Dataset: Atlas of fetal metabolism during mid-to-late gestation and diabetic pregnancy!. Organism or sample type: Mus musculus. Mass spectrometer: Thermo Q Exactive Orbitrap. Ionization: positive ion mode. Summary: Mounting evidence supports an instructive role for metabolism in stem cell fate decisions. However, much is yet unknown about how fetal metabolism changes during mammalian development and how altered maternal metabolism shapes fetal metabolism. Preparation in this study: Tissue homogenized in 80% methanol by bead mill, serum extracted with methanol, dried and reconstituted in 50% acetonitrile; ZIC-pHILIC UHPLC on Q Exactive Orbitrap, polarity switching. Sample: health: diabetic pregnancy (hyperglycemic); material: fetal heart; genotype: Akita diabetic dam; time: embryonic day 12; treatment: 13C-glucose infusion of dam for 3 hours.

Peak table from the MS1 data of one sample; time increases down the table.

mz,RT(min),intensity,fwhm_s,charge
336.0870,5.15,4.3e4,18,-
328.2046,5.15,4.2e4,28,-
838.2013,5.15,3.6e4,44,1
251.1959,5.15,3.4e4,18,-
201.0666,5.15,2.9e4,28,-
185.0554,5.15,2.8e4,15,-
300.3085,5.15,2.6e4,28,-
418.1629,5.15,2.6e4,19,-
409.1364,5.15,2.5e4,15,-
186.0760,5.15,2.4e4,50,-
248.1123,5.15,1.9e4,43,-
170.0598,5.15,1.9e4,15,-
412.1392,5.20,2.0e5,25,1
212.0587,5.20,1.9e5,31,-
119.0704,5.20,1.7e5,25,-
201.0196,5.20,1.6e5,22,-
231.0972,5.20,1.6e5,28,1
160.0603,5.20,1.4e5,25,-
409.0822,5.20,1.2e5,22,-
439.0526,5.20,1.1e5,25,-
431.0638,5.20,9.4e4,25,-
82.9892,5.20,8.4e4,22,-
165.0309,5.20,7.1e4,25,-
631.1095,5.20,7.0e4,22,-
162.1123,5.20,7.0e4,37,-
444.1063,5.20,5.8e4,25,-
639.0882,5.20,5.6e4,16,-
201.0328,5.20,4.5e4,25,-
483.0449,5.20,4.1e4,19,-
295.1284,5.20,4.1e4,28,-
339.0946,5.20,4.0e4,19,-
661.0783,5.20,3.9e4,28,-
264.0603,5.20,3.5e4,34,-
515.2025,5.20,3.5e4,31,-
461.0340,5.20,3.2e4,34,-
179.0636,5.20,3.0e4,209,-
653.0903,5.20,3.0e4,22,-
134.1381,5.20,2.9e4,19,-
642.1517,5.20,2.6e4,19,-
168.0687,5.20,2.6e4,72,-
141.1133,5.20,2.5e4,66,-
401.0065,5.20,2.5e4,16,-
236.1125,5.20,2.3e4,25,-
332.1847,5.20,2.2e4,34,-
155.1064,5.20,2.2e4,44,-
266.0878,5.20,2.1e4,31,-
317.1536,5.20,1.8e4,37,-
166.0861,5.26,2.3e5,34,-
445.0601,5.26,1.6e5,40,-
400.2434,5.26,1.3e5,306,1
279.0290,5.26,1.1e5,31,-
634.1663,5.26,1.1e5,31,-
656.1477,5.26,1.1e5,40,-
134.1343,5.26,1.0e5,25,-
816.2205,5.26,9.7e4,31,1
512.1646,5.26,9.0e4,22,-
261.1439,5.26,8.3e4,31,-
101.0601,5.26,7.4e4,28,-
134.1117,5.26,7.2e4,19,-
501.0555,5.26,6.9e4,28,-
246.1097,5.26,6.3e4,25,-
450.0952,5.26,5.4e4,37,-
320.1097,5.26,5.3e4,22,-
212.0661,5.26,5.2e4,19,-
98.0968,5.26,4.5e4,34,-
439.1829,5.26,4.2e4,19,-
839.1322,5.26,3.9e4,16,-
167.0450,5.26,3.9e4,47,-
212.0777,5.26,3.8e4,54,-
382.0920,5.26,3.6e4,28,-
443.0524,5.26,3.6e4,16,-
406.1811,5.26,3.3e4,34,-
183.0417,5.26,3.2e4,18,-
134.1244,5.26,3.1e4,22,-
238.1069,5.26,3.1e4,40,-
134.0961,5.26,3.1e4,28,-
430.0677,5.26,2.8e4,22,-
408.0863,5.26,2.6e4,18,-
308.0903,5.26,2.6e4,76,-
380.1907,5.26,2.1e4,78,-
224.0914,5.26,1.9e4,47,-
212.0843,5.31,1.8e5,46,-
201.1271,5.31,1.0e5,22,-
212.1774,5.31,8.6e4,18,-
201.0232,5.31,7.8e4,21,-
201.0131,5.31,5.1e4,28,-
238.1281,5.31,4.9e4,21,-
667.0869,5.31,4.9e4,37,-
178.1071,5.31,4.3e4,31,-
274.1044,5.31,4.0e4,16,-
244.1176,5.31,3.3e4,72,-
867.1291,5.31,2.9e4,28,-
420.1965,5.31,2.7e4,54,-
257.2666,5.31,2.6e4,25,-
861.1137,5.31,2.6e4,22,-
83.0496,5.31,2.6e4,16,-
111.0208,5.31,2.3e4,28,-
236.1489,5.31,2.3e4,19,-
258.1192,5.36,2.1e5,31,-
444.1367,5.36,2.0e5,21,1
